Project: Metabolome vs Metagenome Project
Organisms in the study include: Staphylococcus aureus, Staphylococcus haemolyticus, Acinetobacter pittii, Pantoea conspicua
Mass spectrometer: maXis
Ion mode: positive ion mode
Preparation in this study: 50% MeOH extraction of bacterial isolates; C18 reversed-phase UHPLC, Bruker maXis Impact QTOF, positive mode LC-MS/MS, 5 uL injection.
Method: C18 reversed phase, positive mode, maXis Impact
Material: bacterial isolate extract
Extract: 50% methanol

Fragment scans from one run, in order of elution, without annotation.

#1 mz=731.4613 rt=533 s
* 194.998=100%
* 537.473=15%
* 731.460=12%
* 101.962=7%
* 244.169=7%
* 538.470=7%
* 117.087=6%
* 143.080=6%
* 340.099=6%
* 341.651=6%
* 266.177=6%
* 343.193=6%
* 196.003=6%
* 307.037=6%
* 407.757=6%
* 166.092=6%
* 334.120=6%
* 461.381=6%
* 144.073=5%
* 541.639=5%
* 560.457=5%
* 131.085=5%

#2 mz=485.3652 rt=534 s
* 485.366=100%
* 255.236=17%
* 187.868=8%
* 187.071=8%
* 140.065=7%
* 275.200=7%
* 429.269=7%
* 481.554=7%
* 145.099=7%
* 191.097=7%
* 240.142=7%
* 340.117=7%
* 419.249=7%
* 327.184=7%
* 109.107=6%
* 184.879=6%
* 198.104=6%
* 429.312=6%
* 240.215=6%
* 242.148=6%
* 265.172=6%
* 346.785=6%

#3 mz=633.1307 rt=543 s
* 633.131=100%
* 329.233=71%
* 351.246=27%
* 351.234=24%
* 631.413=24%
* 225.044=24%
* 146.092=21%
* 287.001=20%
* 357.058=18%
* 268.986=17%
* 330.235=17%
* 603.387=17%
* 388.791=17%
* 189.091=16%
* 244.163=16%
* 265.183=16%
* 166.120=16%
* 331.288=15%
* 373.232=15%
* 317.140=15%
* 362.031=15%
* 127.150=15%

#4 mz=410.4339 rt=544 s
* 410.434=100%
* 299.229=15%
* 95.075=10%
* 393.267=9%
* 84.072=8%
* 98.975=7%
* 86.053=7%
* 154.030=7%
* 327.194=7%
* 102.056=7%
* 137.116=6%
* 371.363=6%
* 129.099=6%
* 132.093=6%
* 185.878=6%
* 127.137=6%
* 242.262=6%
* 380.234=6%
* 86.085=6%
* 109.087=6%
* 195.133=6%
* 243.257=6%

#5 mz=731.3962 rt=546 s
* 194.979=100%
* 729.410=29%
* 728.910=27%
* 728.413=24%
* 731.398=21%
* 537.420=13%
* 584.346=11%
* 97.093=10%
* 177.086=10%
* 146.076=9%
* 538.440=9%
* 525.346=9%
* 467.258=9%
* 211.176=8%
* 518.870=8%
* 556.865=8%
* 168.081=7%
* 346.746=7%
* 133.069=7%
* 157.060=7%
* 212.119=7%
* 176.974=7%

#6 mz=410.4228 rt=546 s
* 410.424=100%
* 299.218=20%
* 242.253=15%
* 270.278=14%
* 327.181=12%
* 214.235=12%
* 187.089=11%
* 109.087=11%
* 97.088=10%
* 240.875=10%
* 301.077=10%
* 186.090=9%
* 132.085=9%
* 408.716=9%
* 148.067=9%
* 105.859=9%
* 231.188=8%
* 250.134=8%
* 130.096=8%
* 196.130=8%
* 211.078=8%
* 300.069=8%

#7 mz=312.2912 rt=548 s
* 312.291=100%
* 186.164=12%
* 256.231=11%
* 214.194=10%
* 149.040=9%
* 102.079=8%
* 110.055=7%
* 149.115=7%
* 100.971=7%
* 255.137=7%
* 200.178=7%
* 205.173=7%
* 113.059=7%
* 144.982=7%
* 116.094=7%
* 181.082=6%
* 130.108=6%
* 212.089=6%
* 141.047=6%
* 95.071=6%
* 142.057=6%
* 230.113=6%

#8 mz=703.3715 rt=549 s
* 194.982=100%
* 509.399=29%
* 195.987=13%
* 703.374=12%
* 701.336=12%
* 670.366=10%
* 701.400=10%
* 176.970=9%
* 207.196=9%
* 122.056=9%
* 371.874=8%
* 137.117=8%
* 429.246=8%
* 186.107=8%
* 576.125=8%
* 150.054=8%
* 153.084=8%
* 554.806=8%
* 96.074=7%
* 125.137=7%
* 233.147=7%
* 554.307=7%

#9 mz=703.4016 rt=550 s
* 194.990=100%
* 509.421=14%
* 510.423=14%
* 703.402=13%
* 221.120=11%
* 195.993=11%
* 347.063=11%
* 514.305=11%
* 554.334=11%
* 90.968=10%
* 458.764=10%
* 83.054=10%
* 680.944=10%
* 167.104=9%
* 273.154=9%
* 545.319=9%
* 330.667=9%
* 554.839=9%
* 124.070=9%
* 413.202=9%
* 354.955=8%
* 410.241=8%

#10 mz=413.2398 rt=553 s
* 301.119=100%
* 413.238=98%
* 299.242=36%
* 410.442=27%
* 189.003=25%
* 300.241=25%
* 136.056=21%
* 411.448=17%
* 96.080=13%
* 170.997=12%
* 129.099=11%
* 244.281=10%
* 302.753=10%
* 97.090=9%
* 156.004=9%
* 204.111=9%
* 163.036=9%
* 301.053=9%
* 411.254=9%
* 84.058=8%
* 109.092=8%
* 131.032=8%

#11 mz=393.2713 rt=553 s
* 149.013=100%
* 393.271=39%
* 150.017=12%
* 121.023=7%
* 115.073=6%
* 121.050=5%
* 88.974=5%
* 303.206=5%
* 151.025=5%
* 145.019=4%
* 227.043=4%
* 307.140=4%
* 61.051=4%
* 218.193=4%
* 391.295=4%
* 47.981=4%
* 214.252=4%
* 348.192=4%
* 164.068=4%
* 124.929=4%
* 349.158=4%
* 191.016=4%

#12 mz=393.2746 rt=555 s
* 149.015=100%
* 393.278=35%
* 391.257=25%
* 150.018=16%
* 391.300=11%
* 148.086=11%
* 303.220=9%
* 107.076=9%
* 121.018=9%
* 287.093=8%
* 83.079=8%
* 136.041=7%
* 253.984=7%
* 134.169=7%
* 306.832=7%
* 167.078=7%
* 167.023=7%
* 355.172=7%
* 151.106=6%
* 151.065=6%
* 203.022=6%
* 325.769=6%

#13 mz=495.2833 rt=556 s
* 495.285=100%
* 184.882=7%
* 90.978=6%
* 176.947=6%
* 345.107=6%
* 308.952=6%
* 273.021=6%
* 301.040=6%
* 493.238=5%
* 437.181=5%
* 365.678=5%
* 107.057=5%
* 325.196=5%
* 451.156=5%
* 307.023=4%
* 360.142=4%
* 217.074=4%
* 492.543=4%
* 455.307=4%
* 160.026=4%
* 308.104=4%
* 450.063=4%

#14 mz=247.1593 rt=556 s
* 124.083=100%
* 107.056=23%
* 148.086=18%
* 165.102=13%
* 165.130=12%
* 191.144=11%
* 216.103=11%
* 79.053=11%
* 150.083=10%
* 163.124=10%
* 149.089=9%
* 228.221=9%
* 108.061=9%
* 125.086=8%
* 83.056=8%
* 218.124=8%
* 92.033=8%
* 167.983=8%
* 126.003=7%
* 206.136=6%
* 169.083=6%
* 188.075=6%

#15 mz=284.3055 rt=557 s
* 284.304=100%
* 266.294=32%
* 186.160=15%
* 84.086=13%
* 81.075=11%
* 98.103=11%
* 95.050=11%
* 134.104=9%
* 140.159=9%
* 122.114=9%
* 103.078=9%
* 211.149=8%
* 109.108=8%
* 71.079=8%
* 97.106=8%
* 111.109=8%
* 168.046=8%
* 133.104=8%
* 136.065=8%
* 103.062=8%
* 230.198=8%
* 256.260=7%

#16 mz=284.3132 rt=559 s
* 284.310=100%
* 84.087=22%
* 251.052=12%
* 254.126=11%
* 266.301=11%
* 198.114=10%
* 81.072=9%
* 126.140=9%
* 134.103=9%
* 181.167=8%
* 226.126=8%
* 240.286=8%
* 142.167=8%
* 242.112=8%
* 228.017=7%
* 64.899=7%
* 227.273=7%
* 93.071=7%
* 145.069=7%
* 210.148=7%
* 239.121=7%
* 112.117=6%

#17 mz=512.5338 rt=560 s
* 256.278=100%
* 512.533=74%
* 283.281=60%
* 284.284=19%
* 274.288=16%
* 257.281=16%
* 255.072=15%
* 262.881=15%
* 285.825=15%
* 90.981=13%
* 250.061=12%
* 345.209=11%
* 483.656=10%
* 66.038=10%
* 343.258=10%
* 472.213=10%
* 100.871=10%
* 422.232=10%
* 177.027=9%
* 285.282=9%
* 371.131=9%
* 288.181=9%

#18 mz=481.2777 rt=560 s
* 481.279=100%
* 196.112=10%
* 101.077=10%
* 163.091=9%
* 132.988=9%
* 201.164=9%
* 462.457=8%
* 129.067=8%
* 301.947=8%
* 226.047=8%
* 237.084=8%
* 184.890=8%
* 313.277=7%
* 425.130=7%
* 155.071=7%
* 156.097=7%
* 382.202=7%
* 240.081=7%
* 305.070=7%
* 287.205=6%
* 343.220=6%
* 435.290=6%

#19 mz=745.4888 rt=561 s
* 195.002=100%
* 551.497=17%
* 745.490=15%
* 552.492=8%
* 573.491=6%
* 146.092=5%
* 554.362=5%
* 574.474=5%
* 737.497=5%
* 506.337=4%
* 97.098=4%
* 201.799=4%
* 83.029=4%
* 389.241=4%
* 102.070=4%
* 153.101=4%
* 274.150=4%
* 109.078=4%
* 743.469=4%
* 87.061=4%
* 415.946=3%
* 176.989=3%

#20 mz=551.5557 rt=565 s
* 551.563=100%
* 184.907=98%
* 109.109=77%
* 95.095=75%
* 532.635=53%
* 143.096=51%
* 224.156=51%
* 465.277=51%
* 85.106=48%
* 255.074=48%
* 417.428=47%
* 93.080=44%
* 156.156=44%
* 512.468=44%
* 525.142=43%
* 286.923=42%
* 327.196=42%
* 327.254=42%
* 393.263=42%
* 97.108=41%
* 184.064=40%
* 482.370=40%

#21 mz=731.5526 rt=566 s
* 195.022=100%
* 537.536=16%
* 731.554=12%
* 95.093=11%
* 612.472=8%
* 177.017=8%
* 475.286=8%
* 415.979=8%
* 525.396=8%
* 196.024=7%
* 117.101=6%
* 184.096=5%
* 186.144=5%
* 531.072=5%
* 216.157=5%
* 380.791=5%
* 487.869=5%
* 239.259=5%
* 474.027=5%
* 153.116=5%
* 449.011=5%
* 160.124=5%

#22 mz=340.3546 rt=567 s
* 340.356=100%
* 88.074=21%
* 338.339=18%
* 284.294=12%
* 109.100=11%
* 301.136=10%
* 296.292=10%
* 139.112=10%
* 95.084=9%
* 117.037=8%
* 285.313=8%
* 138.049=8%
* 253.162=7%
* 91.050=7%
* 214.117=7%
* 175.129=7%
* 163.071=7%
* 196.105=7%
* 102.089=7%
* 198.809=7%
* 203.770=6%
* 285.162=6%

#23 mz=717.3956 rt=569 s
* 194.984=100%
* 523.422=21%
* 195.989=15%
* 717.394=14%
* 641.359=7%
* 184.870=7%
* 190.099=6%
* 136.047=6%
* 122.054=6%
* 207.759=6%
* 409.721=6%
* 95.075=6%
* 244.124=6%
* 342.757=6%
* 183.077=5%
* 523.014=5%
* 167.056=5%
* 490.253=5%
* 606.021=5%
* 552.447=5%
* 195.233=5%
* 443.260=5%

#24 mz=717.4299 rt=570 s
* 194.993=100%
* 717.425=14%
* 523.443=14%
* 347.204=7%
* 115.070=6%
* 603.383=5%
* 196.999=5%
* 176.983=5%
* 475.217=5%
* 195.997=5%
* 573.445=4%
* 215.121=4%
* 489.551=4%
* 579.510=4%
* 524.452=4%
* 175.127=4%
* 377.246=4%
* 479.957=4%
* 552.470=4%
* 87.058=4%
* 461.751=4%
* 149.079=4%

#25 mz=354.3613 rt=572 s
* 354.362=100%
* 284.285=38%
* 88.073=11%
* 285.285=10%
* 312.322=9%
* 99.062=5%
* 136.056=5%
* 161.141=5%
* 206.178=4%
* 294.106=4%
* 230.136=4%
* 286.291=4%
* 200.847=4%
* 148.083=4%
* 158.149=4%
* 163.100=4%
* 173.094=4%
* 144.130=4%
* 172.081=4%
* 187.117=4%
* 149.132=4%
* 124.089=4%

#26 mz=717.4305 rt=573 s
* 194.993=100%
* 523.447=24%
* 717.432=14%
* 524.455=11%
* 545.424=5%
* 176.988=5%
* 475.227=5%
* 195.997=4%
* 137.124=4%
* 525.452=3%
* 512.979=3%
* 576.677=3%
* 211.121=3%
* 133.086=3%
* 103.069=3%
* 292.158=3%
* 210.102=3%
* 678.136=3%
* 99.075=3%
* 144.068=3%
* 124.075=3%
* 237.128=3%

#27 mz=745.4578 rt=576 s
* 194.989=100%
* 380.216=20%
* 551.466=17%
* 743.205=17%
* 175.106=13%
* 552.467=12%
* 429.243=11%
* 743.400=11%
* 467.264=11%
* 554.334=10%
* 157.098=10%
* 679.413=10%
* 387.212=9%
* 737.488=9%
* 525.810=9%
* 195.993=8%
* 415.910=8%
* 531.986=8%
* 438.762=8%
* 186.115=8%
* 525.320=8%
* 400.218=8%

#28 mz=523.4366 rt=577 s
* 523.436=100%
* 95.078=42%
* 137.124=33%
* 109.094=28%
* 123.110=27%
* 255.114=21%
* 507.377=21%
* 271.152=20%
* 289.156=17%
* 241.076=16%
* 296.278=16%
* 409.655=16%
* 150.107=15%
* 147.068=15%
* 97.095=14%
* 163.140=14%
* 314.313=14%
* 508.381=14%
* 214.063=14%
* 420.394=14%
* 151.141=13%
* 81.064=13%

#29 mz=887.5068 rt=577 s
* 887.510=100%
* 645.304=18%
* 299.236=9%
* 523.435=6%
* 646.305=5%
* 555.329=4%
* 271.116=4%
* 371.232=4%
* 856.626=3%
* 479.283=3%
* 576.346=3%
* 419.075=3%
* 487.293=3%
* 435.909=3%
* 493.946=3%
* 155.099=3%
* 157.089=3%
* 725.480=3%
* 133.077=3%
* 322.692=3%
* 357.887=3%
* 612.379=3%

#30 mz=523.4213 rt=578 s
* 523.423=100%
* 95.076=45%
* 109.089=34%
* 123.106=21%
* 507.366=21%
* 81.063=18%
* 137.116=17%
* 108.070=13%
* 219.052=13%
* 111.106=12%
* 138.124=11%
* 279.157=11%
* 291.105=11%
* 420.416=11%
* 124.074=11%
* 201.108=10%
* 112.039=10%
* 191.164=10%
* 140.055=10%
* 270.292=9%
* 271.118=9%
* 297.109=9%

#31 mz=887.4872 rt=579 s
* 887.486=100%
* 645.290=18%
* 569.835=7%
* 646.286=6%
* 647.407=5%
* 137.123=5%
* 159.054=5%
* 299.238=5%
* 358.675=5%
* 835.752=5%
* 206.125=4%
* 625.910=4%
* 815.964=4%
* 641.890=4%
* 817.466=4%
* 525.292=4%
* 201.065=4%
* 194.991=4%
* 815.521=4%
* 197.111=4%
* 251.154=4%
* 554.326=4%

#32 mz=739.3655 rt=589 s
* 739.362=100%
* 198.954=60%
* 380.207=33%
* 736.404=33%
* 658.682=27%
* 475.192=24%
* 273.157=23%
* 415.896=22%
* 131.072=22%
* 409.719=22%
* 423.143=21%
* 447.240=20%
* 525.289=19%
* 468.255=19%
* 438.239=19%
* 736.171=18%
* 503.265=18%
* 176.971=16%
* 182.108=15%
* 154.086=14%
* 504.276=14%
* 622.333=13%

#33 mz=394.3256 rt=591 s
* 394.326=100%
* 134.090=18%
* 323.243=4%
* 322.236=2%
* 135.091=2%
* 324.243=1%
* 94.058=1%
* 379.291=1%
* 133.083=1%

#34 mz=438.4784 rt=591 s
* 438.480=100%
* 303.110=14%
* 95.080=8%
* 401.067=8%
* 302.234=8%
* 191.062=8%
* 271.122=8%
* 303.161=7%
* 347.211=7%
* 119.077=7%
* 264.218=7%
* 97.058=7%
* 162.085=7%
* 214.249=7%
* 233.124=7%
* 393.153=7%
* 169.037=6%
* 436.188=6%
* 270.299=6%
* 295.109=6%
* 377.174=6%
* 398.317=6%

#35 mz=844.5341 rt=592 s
* 844.536=100%
* 841.528=41%
* 409.244=40%
* 841.865=40%
* 842.207=32%
* 99.076=31%
* 841.784=30%
* 559.555=28%
* 157.090=27%
* 89.056=25%
* 490.271=24%
* 512.962=24%
* 164.088=24%
* 136.053=23%
* 333.186=23%
* 380.722=23%
* 706.812=23%
* 298.101=22%
* 400.717=22%
* 659.374=22%
* 362.703=22%
* 527.434=22%

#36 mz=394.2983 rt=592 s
* 394.298=100%
* 134.080=26%
* 322.213=5%
* 323.219=5%
* 135.083=3%
* 324.227=2%
* 355.211=1%
* 356.204=1%
* 133.072=1%
* 392.159=1%
* 252.141=1%
* 94.071=1%
* 282.192=1%
* 106.052=1%
* 90.969=1%
* 277.782=1%
* 336.072=1%
* 117.056=1%
* 222.227=1%
* 379.137=1%
* 175.051=1%
* 203.880=1%

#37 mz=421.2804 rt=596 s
* 421.277=100%
* 365.219=61%
* 309.172=25%
* 366.222=22%
* 310.163=15%
* 419.193=15%
* 329.220=13%
* 321.121=12%
* 185.020=11%
* 417.404=11%
* 226.184=11%
* 294.141=11%
* 257.939=11%
* 380.388=11%
* 311.174=10%
* 188.034=10%
* 378.263=10%
* 124.074=10%
* 130.149=10%
* 364.917=9%
* 149.118=9%
* 220.056=9%

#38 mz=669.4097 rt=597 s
* 669.416=100%
* 667.346=65%
* 496.583=27%
* 124.068=24%
* 467.268=22%
* 582.835=20%
* 177.074=18%
* 641.885=18%
* 417.230=18%
* 303.799=17%
* 525.312=17%
* 223.107=17%
* 80.941=16%
* 560.823=16%
* 628.596=16%
* 146.083=16%
* 621.369=16%
* 168.099=16%
* 213.782=16%
* 424.229=16%
* 144.071=16%
* 184.110=16%

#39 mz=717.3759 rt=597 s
* 194.979=100%
* 523.408=20%
* 717.378=13%
* 389.201=8%
* 524.409=7%
* 195.984=7%
* 176.971=7%
* 525.275=7%
* 545.383=5%
* 117.080=5%
* 95.074=5%
* 554.808=5%
* 621.359=5%
* 168.086=4%
* 467.743=4%
* 516.276=4%
* 409.215=4%
* 125.116=4%
* 598.575=4%
* 83.073=3%
* 671.380=3%
* 459.344=3%

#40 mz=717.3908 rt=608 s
* 194.981=100%
* 176.969=25%
* 717.380=25%
* 151.130=23%
* 133.069=20%
* 519.275=19%
* 705.733=18%
* 670.862=18%
* 715.337=18%
* 177.093=16%
* 102.054=14%
* 523.401=14%
* 545.381=13%
* 338.846=13%
* 278.902=13%
* 115.065=13%
* 390.865=13%
* 518.632=12%
* 264.894=12%
* 487.766=12%
* 233.150=12%
* 297.133=12%

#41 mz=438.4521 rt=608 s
* 438.451=100%
* 436.224=20%
* 214.230=16%
* 306.187=15%
* 84.032=14%
* 209.025=14%
* 123.028=13%
* 241.061=13%
* 393.172=13%
* 140.051=13%
* 257.221=13%
* 212.077=12%
* 403.323=12%
* 147.064=12%
* 299.124=12%
* 334.197=12%
* 257.189=12%
* 208.052=11%
* 238.037=11%
* 436.153=11%
* 327.123=11%
* 401.118=11%

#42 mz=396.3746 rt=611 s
* 396.374=100%
* 394.300=36%
* 144.122=35%
* 380.281=21%
* 256.237=19%
* 193.094=18%
* 181.102=17%
* 190.161=17%
* 379.272=17%
* 182.870=15%
* 323.327=15%
* 231.111=15%
* 323.080=14%
* 121.013=14%
* 130.149=14%
* 205.101=13%
* 102.078=13%
* 150.078=13%
* 145.086=12%
* 313.185=12%
* 174.981=12%
* 349.209=12%

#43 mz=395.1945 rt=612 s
* 145.127=100%
* 379.273=84%
* 395.195=72%
* 349.205=61%
* 86.096=58%
* 193.108=57%
* 393.169=57%
* 309.946=53%
* 216.178=52%
* 319.283=52%
* 123.028=51%
* 153.110=48%
* 327.321=48%
* 172.056=47%
* 144.119=46%
* 258.092=46%
* 344.811=46%
* 352.322=46%
* 194.060=44%
* 241.092=44%
* 177.101=43%
* 303.197=43%

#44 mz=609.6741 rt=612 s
* 609.671=100%
* 140.057=22%
* 385.295=20%
* 308.254=16%
* 467.746=16%
* 565.225=16%
* 229.112=16%
* 331.216=16%
* 157.083=15%
* 156.029=15%
* 84.073=14%
* 592.309=14%
* 455.140=14%
* 466.254=14%
* 142.071=14%
* 558.318=14%
* 186.104=13%
* 378.696=13%
* 603.395=13%
* 117.072=13%
* 144.086=13%
* 300.011=13%

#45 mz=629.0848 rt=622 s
* 629.086=100%
* 117.088=20%
* 438.285=17%
* 185.120=12%
* 92.977=11%
* 554.359=11%
* 342.726=11%
* 415.936=11%
* 203.051=10%
* 351.764=10%
* 587.424=10%
* 621.408=10%
* 622.993=10%
* 627.452=10%
* 429.295=9%
* 467.285=9%
* 418.189=9%
* 421.215=9%
* 446.877=9%
* 447.288=9%
* 497.313=9%
* 626.844=9%

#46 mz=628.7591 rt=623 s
* 628.760=100%
* 117.094=28%
* 87.059=19%
* 157.107=19%
* 407.968=18%
* 496.335=17%
* 568.677=17%
* 87.042=17%
* 108.089=17%
* 257.172=16%
* 489.973=16%
* 273.157=16%
* 467.312=16%
* 305.065=16%
* 208.947=15%
* 299.122=15%
* 184.900=15%
* 273.193=15%
* 458.799=15%
* 622.437=15%
* 263.168=15%
* 129.053=14%

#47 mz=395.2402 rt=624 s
* 379.314=100%
* 393.211=54%
* 321.331=44%
* 191.102=29%
* 324.149=28%
* 134.098=27%
* 187.077=26%
* 284.209=26%
* 158.058=25%
* 380.208=25%
* 303.220=25%
* 350.239=24%
* 393.309=24%
* 357.837=24%
* 158.966=23%
* 221.154=23%
* 246.107=23%
* 257.073=23%
* 284.102=23%
* 256.261=23%
* 118.987=22%
* 128.147=21%

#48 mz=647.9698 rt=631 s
* 647.966=100%
* 244.117=38%
* 526.240=36%
* 175.098=34%
* 351.165=34%
* 467.213=30%
* 117.063=26%
* 233.129=25%
* 554.762=24%
* 621.287=23%
* 608.281=23%
* 645.417=23%
* 186.086=23%
* 380.164=22%
* 90.956=22%
* 389.168=21%
* 438.205=21%
* 124.056=20%
* 468.202=19%
* 524.252=19%
* 564.271=19%
* 168.072=19%

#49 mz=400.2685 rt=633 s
* 400.269=100%
* 398.259=7%
* 284.142=7%
* 384.246=6%
* 398.203=6%
* 359.086=6%
* 244.121=6%
* 196.066=6%
* 129.049=5%
* 213.089=5%
* 381.225=5%
* 230.058=5%
* 303.066=5%
* 152.090=5%
* 151.008=5%
* 284.196=5%
* 137.048=5%
* 161.098=5%
* 219.052=5%
* 233.025=5%
* 203.134=5%
* 173.025=5%

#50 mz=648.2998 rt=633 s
* 648.294=100%
* 380.161=19%
* 467.210=18%
* 505.225=15%
* 584.262=15%
* 611.753=15%
* 90.961=13%
* 496.228=13%
* 568.147=12%
* 545.921=12%
* 474.682=12%
* 109.053=12%
* 389.159=11%
* 570.604=11%
* 458.196=11%
* 371.673=10%
* 533.242=10%
* 590.261=10%
* 369.160=10%
* 632.280=10%
* 374.149=10%
* 390.098=10%

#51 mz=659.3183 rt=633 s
* 659.319=100%
* 583.267=15%
* 389.163=14%
* 491.177=13%
* 370.165=13%
* 435.192=12%
* 102.046=11%
* 268.319=10%
* 547.771=10%
* 488.246=10%
* 430.192=9%
* 620.276=9%
* 656.542=9%
* 351.141=9%
* 605.341=9%
* 547.245=9%
* 313.140=9%
* 388.663=9%
* 612.256=8%
* 247.147=8%
* 337.104=8%
* 391.831=8%

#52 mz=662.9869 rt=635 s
* 662.981=100%
* 660.332=29%
* 506.250=21%
* 661.313=19%
* 102.048=19%
* 248.118=19%
* 659.803=18%
* 660.732=18%
* 186.090=17%
* 553.102=17%
* 393.701=17%
* 489.881=17%
* 187.034=16%
* 351.654=16%
* 133.060=16%
* 342.158=16%
* 271.144=15%
* 583.275=15%
* 373.164=15%
* 505.233=15%
* 508.578=15%
* 190.080=15%

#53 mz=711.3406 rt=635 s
* 711.338=100%
* 709.841=34%
* 409.720=23%
* 709.598=20%
* 709.351=18%
* 625.281=17%
* 554.268=16%
* 351.150=14%
* 117.071=13%
* 562.264=13%
* 496.257=12%
* 447.200=12%
* 584.272=12%
* 438.247=12%
* 479.884=12%
* 192.081=11%
* 488.215=11%
* 185.082=11%
* 415.830=11%
* 505.235=11%
* 139.048=11%
* 473.885=11%

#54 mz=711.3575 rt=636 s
* 711.359=100%
* 709.617=34%
* 709.366=26%
* 409.195=24%
* 569.228=22%
* 191.095=22%
* 583.285=22%
* 649.310=18%
* 703.569=18%
* 481.461=17%
* 685.278=17%
* 400.206=16%
* 244.124=16%
* 186.097=16%
* 109.056=16%
* 447.220=16%
* 620.282=15%
* 546.752=15%
* 670.316=15%
* 87.029=15%
* 253.124=15%
* 699.105=15%

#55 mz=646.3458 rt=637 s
* 351.159=100%
* 117.069=76%
* 467.901=63%
* 496.237=60%
* 506.247=57%
* 438.214=55%
* 466.217=54%
* 400.192=52%
* 157.097=50%
* 612.315=50%
* 380.182=48%
* 438.722=46%
* 458.217=44%
* 409.196=42%
* 564.278=41%
* 233.146=40%
* 583.293=39%
* 642.927=39%
* 313.154=38%
* 336.925=38%
* 621.310=38%
* 525.257=37%

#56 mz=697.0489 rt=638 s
* 697.048=100%
* 467.248=30%
* 438.728=19%
* 273.150=18%
* 648.022=16%
* 186.100=16%
* 496.771=16%
* 670.867=15%
* 648.680=15%
* 435.213=15%
* 612.849=15%
* 157.080=13%
* 546.877=13%
* 353.184=12%
* 422.217=12%
* 695.137=12%
* 314.160=12%
* 641.857=12%
* 212.109=12%
* 224.147=12%
* 357.193=12%
* 497.257=11%

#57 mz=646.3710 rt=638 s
* 496.267=100%
* 409.214=64%
* 117.076=53%
* 380.194=50%
* 554.288=45%
* 545.831=39%
* 351.699=39%
* 389.203=37%
* 485.090=37%
* 313.157=35%
* 371.719=35%
* 467.255=34%
* 582.162=33%
* 642.357=33%
* 185.094=33%
* 605.294=33%
* 637.861=33%
* 535.943=32%
* 640.344=32%
* 187.106=31%
* 439.732=31%
* 175.113=31%

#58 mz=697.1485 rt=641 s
* 697.145=100%
* 163.003=17%
* 496.330=17%
* 554.366=17%
* 670.453=15%
* 273.169=14%
* 483.983=14%
* 463.386=14%
* 331.211=13%
* 467.319=13%
* 255.162=13%
* 388.258=13%
* 511.352=12%
* 173.126=12%
* 267.849=12%
* 416.299=12%
* 511.316=12%
* 273.192=11%
* 90.982=11%
* 325.228=11%
* 555.418=11%
* 459.951=11%

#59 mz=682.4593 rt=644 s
* 682.455=100%
* 670.446=29%
* 435.288=26%
* 641.424=22%
* 680.445=22%
* 447.287=22%
* 518.336=22%
* 584.411=20%
* 438.288=20%
* 680.848=20%
* 131.094=19%
* 429.294=19%
* 186.118=19%
* 648.744=19%
* 383.876=17%
* 554.361=17%
* 531.700=17%
* 380.746=16%
* 193.118=15%
* 409.275=15%
* 500.328=15%
* 402.261=15%

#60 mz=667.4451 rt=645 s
* 667.449=100%
* 467.810=14%
* 117.089=13%
* 516.331=11%
* 415.932=10%
* 497.322=10%
* 662.497=9%
* 480.309=9%
* 623.838=9%
* 505.336=8%
* 115.078=8%
* 428.282=8%
* 506.676=8%
* 168.103=8%
* 172.101=8%
* 102.065=7%
* 409.763=7%
* 525.343=7%
* 152.054=7%
* 463.143=7%
* 146.095=7%
* 352.215=7%

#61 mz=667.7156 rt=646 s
* 667.717=100%
* 505.281=14%
* 409.230=12%
* 612.364=11%
* 117.083=11%
* 148.971=10%
* 554.306=10%
* 408.213=9%
* 467.758=9%
* 562.628=9%
* 500.255=8%
* 331.226=8%
* 614.654=8%
* 621.347=8%
* 124.066=8%
* 447.235=8%
* 564.412=7%
* 496.283=7%
* 585.642=7%
* 624.649=7%
* 175.112=7%
* 186.106=7%

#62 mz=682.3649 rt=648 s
* 682.360=100%
* 467.906=22%
* 496.259=22%
* 175.111=21%
* 680.354=21%
* 438.218=21%
* 612.328=20%
* 409.725=19%
* 313.151=18%
* 525.276=18%
* 454.913=17%
* 431.238=16%
* 531.968=16%
* 569.299=16%
* 583.318=16%
* 380.198=16%
* 390.455=16%
* 395.871=15%
* 565.036=15%
* 487.929=14%
* 387.202=14%
* 545.319=14%

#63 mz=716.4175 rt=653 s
* 716.420=100%
* 194.985=27%
* 409.227=27%
* 713.922=21%
* 447.245=19%
* 525.295=18%
* 575.336=17%
* 454.948=16%
* 511.292=16%
* 680.392=15%
* 545.322=13%
* 713.419=12%
* 584.339=12%
* 214.771=12%
* 483.585=11%
* 555.350=11%
* 458.747=11%
* 307.673=11%
* 656.362=11%
* 467.353=11%
* 102.058=11%
* 466.305=11%
